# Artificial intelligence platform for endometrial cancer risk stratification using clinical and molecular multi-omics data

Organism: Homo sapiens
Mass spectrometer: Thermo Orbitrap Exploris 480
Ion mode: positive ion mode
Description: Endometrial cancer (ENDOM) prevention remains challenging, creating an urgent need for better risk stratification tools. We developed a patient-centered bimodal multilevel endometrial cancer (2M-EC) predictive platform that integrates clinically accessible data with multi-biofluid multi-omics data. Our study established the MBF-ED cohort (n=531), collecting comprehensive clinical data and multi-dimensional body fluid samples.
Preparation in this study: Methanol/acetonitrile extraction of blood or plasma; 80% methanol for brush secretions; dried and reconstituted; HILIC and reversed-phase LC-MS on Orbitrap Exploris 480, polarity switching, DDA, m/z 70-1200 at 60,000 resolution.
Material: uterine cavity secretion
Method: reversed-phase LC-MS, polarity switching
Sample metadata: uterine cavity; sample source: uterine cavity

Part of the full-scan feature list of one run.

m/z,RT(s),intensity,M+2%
500.275,498,7.0e6,-
161.125,498,7.8e6,-
72.273,498,6.7e6,-
719.502,500,9.7e6,-
150.118,500,8.4e6,-
570.457,502,4.6e6,-
139.112,502,6.7e6,-
128.105,505,6.3e6,-
809.589,506,4.4e6,-
504.309,507,9.3e6,-
600.923,507,7.6e6,-
746.525,507,6.7e6,-
301.274,507,4.7e6,-
482.406,508,4.9e6,-
117.098,508,4.9e6,-
790.588,508,8.7e6,-
1156.813,508,3.6e6,-
702.499,509,5.3e6,-
235.238,509,4.6e6,-
177.112,510,9.9e6,-
459.248,510,4.4e6,-
658.474,510,8.0e6,-
478.329,510,7.2e6,-
567.889,510,5.7e6,-
598.451,510,3.7e6,-
485.356,510,3.2e6,-
1073.716,511,6.8e6,-
280.250,511,5.4e6,-
494.441,511,5.3e6,-
263.270,511,4.1e6,-
534.296,511,4.1e6,-
828.515,511,3.7e6,-
228.232,511,2.9e6,-
545.875,512,9.6e6,-
784.489,512,4.7e6,-
438.379,512,3.0e6,-
614.447,512,8.5e6,-
1065.762,512,7.9e6,-
808.584,513,6.0e6,-
113.860,513,3.4e6,-
663.464,513,3.4e6,-
507.368,513,2.0e6,-
570.422,514,9.2e6,-
384.235,514,3.8e6,-
636.386,514,3.6e6,-
908.650,514,1.9e6,-
1021.735,514,1.0e7,-
697.440,514,3.2e6,-
544.337,515,9.2e6,-
526.395,515,8.6e6,-
108.968,515,7.7e6,-
740.463,515,7.3e6,-
482.345,515,5.7e6,-
1001.640,515,4.7e6,-
109.080,515,4.2e6,-
1043.703,515,4.2e6,-
635.384,515,4.0e6,-
392.749,515,3.2e6,-
313.274,516,6.0e6,-
679.410,516,3.9e6,-
531.350,516,3.3e6,-
476.274,516,3.3e6,-
957.611,516,9.9e6,-
460.332,516,9.5e6,-
104.188,516,8.9e6,-
362.222,516,7.7e6,-
352.307,516,7.1e6,-
919.656,516,7.0e6,-
370.736,516,4.4e6,-
487.323,516,4.3e6,-
806.567,516,3.7e6,-
619.439,516,2.6e6,-
436.282,516,2.2e6,-
597.457,516,1.8e6,-
696.437,517,1.0e7,-
530.324,517,8.8e6,-
257.248,517,8.0e6,-
482.368,517,7.3e6,-
357.240,517,5.5e6,-
84.081,517,4.7e6,-
377.337,517,4.4e6,-
471.323,517,3.5e6,-
316.230,517,2.9e6,-
503.306,518,7.5e6,-
591.358,518,5.3e6,-
449.309,518,4.8e6,-
413.305,518,2.3e6,-
438.318,518,9.8e6,-
340.209,518,8.1e6,-
547.332,518,6.4e6,-
520.332,518,5.9e6,-
99.408,518,3.9e6,-
348.722,518,3.8e6,-
438.341,518,3.5e6,-
283.175,518,1.4e6,-
482.405,519,1.0e7,-
653.414,519,3.7e6,-
476.306,519,3.6e6,-
427.297,520,5.0e6,-
459.279,520,3.7e6,-
628.499,520,3.0e6,-
80.050,520,1.7e6,-
611.472,520,1.6e6,-
416.305,520,1.0e7,-
292.285,520,1.0e7,-
548.371,520,1.0e7,-
435.810,520,9.6e6,-
339.289,520,8.9e6,-
318.196,520,6.6e6,-
94.516,520,6.4e6,-
502.290,520,4.8e6,-
637.305,521,9.7e6,-
352.321,521,3.7e6,-
783.572,522,8.8e6,-
89.624,522,8.7e6,-
786.591,522,6.0e6,-
89.952,522,3.9e6,-
201.153,522,2.3e6,-
413.797,522,4.8e6,-
706.538,522,2.7e6,-
87.177,523,2.4e6,-
780.551,524,1.0e7,-
82.617,524,3.3e6,-
190.146,524,3.2e6,-
84.732,524,1.0e7,-
85.060,524,4.7e6,-
806.567,524,3.1e6,-
263.237,525,4.7e6,-
510.355,526,1.0e7,-
438.379,526,8.8e6,-
351.323,526,6.8e6,-
77.726,526,4.3e6,-
506.360,526,4.3e6,-
179.139,526,3.5e6,-
570.283,527,4.3e6,-
750.544,527,4.1e6,-
74.948,528,1.0e7,-
673.453,528,7.0e6,-
75.276,528,6.5e6,-
72.834,528,6.1e6,-
459.279,528,5.3e6,-
168.133,528,3.6e6,-
75.388,528,2.5e6,-
460.280,529,4.2e6,-
316.231,529,2.7e6,-
84.397,530,4.5e6,-
70.057,530,9.0e6,-
415.253,530,8.7e6,-
84.286,530,7.7e6,-
70.384,530,7.5e6,-
157.126,530,4.1e6,-
809.590,531,2.8e6,-
74.392,531,2.2e6,-
73.076,532,2.4e6,-
603.292,532,5.1e6,-
546.282,532,4.4e6,-
361.274,532,3.2e6,-
371.227,533,9.4e6,-
146.119,533,4.4e6,-
654.553,533,3.0e6,-
862.644,534,3.9e6,-
145.134,535,1.4e6,-
818.618,536,5.6e6,-
610.525,536,3.8e6,-
135.113,536,3.5e6,-
256.264,536,2.9e6,-
93.037,536,2.5e6,-
270.280,536,5.9e6,-
551.328,536,2.1e6,-
429.374,536,1.4e6,-
774.593,537,8.0e6,-
557.414,537,4.6e6,-
730.532,537,2.1e6,-
580.515,538,3.2e6,-
124.106,538,3.0e6,-
638.403,538,2.9e6,-
329.305,538,2.3e6,-
495.266,538,2.1e6,-
689.523,538,1.8e6,-
73.718,538,1.5e6,-
607.391,538,4.5e6,-
566.499,538,3.4e6,-
686.504,538,2.9e6,-
567.503,538,2.3e6,-
74.726,538,1.2e6,-
724.527,539,9.6e6,-
535.401,539,5.3e6,-
687.510,539,3.0e6,-
868.645,539,2.4e6,-
513.419,539,2.4e6,-
734.559,539,1.8e6,-
892.656,539,1.7e6,-
546.352,540,6.1e6,-
407.336,540,1.9e6,-
336.326,540,1.6e6,-
451.362,540,1.3e6,-
495.389,540,1.2e6,-
506.360,540,3.5e6,-
1008.739,540,3.1e6,-
536.488,540,3.0e6,-
513.387,541,5.2e6,-
522.473,541,3.5e6,-
685.435,541,1.6e6,-
550.387,542,7.8e6,-
598.454,542,3.7e6,-
751.559,542,1.5e6,-
351.323,542,9.1e5,-
491.374,542,6.2e6,-
964.714,542,5.7e6,-
897.666,542,2.6e6,-
482.861,542,2.3e6,-
319.284,542,1.5e6,-
948.703,542,1.5e6,-
84.286,543,4.2e6,-
792.590,543,3.9e6,54
632.170,543,1.9e6,-
452.314,543,1.8e6,-
337.274,543,1.2e6,-
755.555,543,1.2e6,-
583.508,543,1.2e6,-
625.492,543,1.1e6,-
429.298,544,8.3e6,-
764.574,544,5.2e6,-
554.427,544,3.2e6,-
478.447,544,2.9e6,-
277.285,544,1.4e6,-
647.471,544,1.4e6,-
1000.238,544,1.3e6,-
490.447,544,9.7e5,-
85.101,544,8.8e5,-
584.504,544,7.9e5,-
98.984,544,9.4e6,-
249.254,544,7.9e6,-
341.305,544,7.8e6,-
263.270,544,5.8e6,-
469.361,544,4.2e6,-
464.313,544,4.1e6,-
323.235,544,3.3e6,-
538.431,544,1.7e6,-
706.859,544,1.3e6,-
938.403,544,1.2e6,-
211.109,544,1.2e6,-
460.847,544,1.2e6,-
304.285,544,7.7e5,-
504.306,545,2.3e6,-
510.400,545,2.2e6,-
310.310,545,1.5e6,-
499.372,545,1.1e6,-
814.075,545,1.0e6,-
515.355,545,1.0e6,-
1029.258,545,9.1e5,-
72.081,546,7.9e6,-
265.253,546,5.2e6,-
447.348,546,3.0e6,-
926.688,546,2.6e6,-
247.242,546,2.0e6,-
977.722,546,2.0e6,-
820.599,546,1.9e6,-
788.546,546,1.7e6,-
548.299,546,1.6e6,-
438.835,546,1.5e6,-
725.871,546,8.5e5,-
71.085,546,6.3e5,-
796.585,546,2.5e6,-
508.340,546,1.8e6,-
692.183,546,1.5e6,-
466.374,546,1.4e6,-
581.462,546,1.3e6,-
603.445,546,1.0e6,-
405.369,547,5.0e6,-
89.060,547,4.2e6,-
385.271,547,4.2e6,-
808.926,547,1.1e6,-
1028.755,547,1.1e6,-
80.050,547,1.0e6,-
936.682,547,8.2e5,-
363.289,547,5.4e5,-
330.246,548,2.3e6,-
92.516,548,1.3e6,-
694.465,548,8.6e5,-
952.678,548,5.3e5,-
270.280,548,4.3e6,-
102.124,548,2.2e6,-
559.418,548,1.9e6,-
537.436,548,1.9e6,-
955.710,548,1.8e6,-
837.592,548,1.8e6,-
1006.743,548,1.6e6,-
429.318,548,1.1e6,-
760.228,548,1.0e6,-
831.557,548,8.2e5,-
769.587,548,7.1e5,-
425.367,548,7.1e5,-
843.640,548,6.6e5,-
628.533,548,5.4e5,-
102.125,549,5.0e6,-
260.238,549,4.4e6,-
747.534,549,1.3e6,-
745.219,549,1.1e6,-
643.150,549,9.6e5,-
1058.279,549,7.8e5,-
283.175,549,6.6e5,-
816.622,550,2.2e6,-
829.636,550,2.1e6,-
87.624,550,1.8e6,-
794.568,550,1.8e6,-
102.123,550,1.7e6,-
771.581,550,1.6e6,-
809.539,550,1.6e6,-
711.195,550,9.7e5,-
87.735,550,8.7e5,-
726.022,550,8.6e5,-
540.420,550,6.0e5,-
477.358,550,5.2e5,-
117.110,550,4.0e6,-
87.177,550,2.5e6,-
828.538,550,1.3e6,-
87.288,550,1.3e6,-
815.562,550,1.2e6,-
380.337,550,9.2e5,-
85.175,550,8.3e5,-
385.292,550,7.4e5,-
341.266,550,6.0e5,-
674.224,550,5.4e5,-
819.609,550,5.4e5,-
107.070,551,9.5e6,-
508.376,551,5.1e6,-
320.316,551,4.8e6,-
395.292,551,3.6e6,-
515.392,551,2.6e6,-
493.408,551,2.5e6,-
473.281,551,1.5e6,-
842.637,551,1.4e6,-
1035.763,551,1.2e6,-
696.855,551,9.5e5,-
779.239,551,9.1e5,-
789.559,551,7.5e5,-
706.537,551,6.7e5,-
104.992,551,6.0e5,-
749.539,552,4.2e6,-
82.732,552,2.3e6,-
765.511,552,2.2e6,-
727.557,552,2.2e6,-
984.729,552,2.0e6,-
703.507,552,1.9e6,-
662.497,552,1.1e6,-
832.569,552,1.0e6,-
730.877,552,1.0e6,-
228.196,552,1.9e6,-
117.102,552,1.7e6,-
145.134,552,1.6e6,-
854.556,552,1.0e6,-
764.900,552,9.7e5,-
798.922,552,7.8e5,-
132.133,552,6.0e5,-
76.076,553,8.5e6,-
806.567,553,2.5e6,-
681.494,553,1.8e6,-
1013.751,553,1.5e6,-
1065.286,553,8.7e5,-
118.117,553,8.5e5,-
817.624,553,8.4e5,-
474.312,553,8.2e5,-
92.734,553,5.9e5,-
799.256,553,5.0e5,-
466.410,553,6.8e6,-
705.512,553,5.4e6,-
683.530,553,3.2e6,-
449.382,553,3.0e6,-
77.840,553,2.6e6,-
116.143,553,2.4e6,-
471.365,553,2.2e6,-
741.583,553,2.2e6,-
659.481,553,1.7e6,-
538.386,553,1.3e6,-
77.952,553,1.1e6,-
857.575,553,7.9e5,-
798.636,553,7.7e5,-
804.541,553,6.6e5,-
682.180,554,1.2e6,-
716.202,554,1.0e6,-
749.890,554,8.2e5,-
833.571,554,6.4e5,-
786.526,554,5.1e5,-
510.391,555,7.6e6,-
284.295,555,3.6e6,-
637.467,555,1.5e6,-
818.605,555,1.1e6,-
313.274,555,1.0e6,-
1116.317,555,6.4e5,-
661.486,555,5.3e6,-
639.504,555,4.7e6,-
677.458,555,2.7e6,-
72.948,555,2.7e6,-
270.279,555,1.8e6,-
697.557,555,1.8e6,-
401.341,555,1.0e6,-
73.060,555,9.1e5,-
555.292,555,9.1e5,-
488.310,555,6.9e5,-
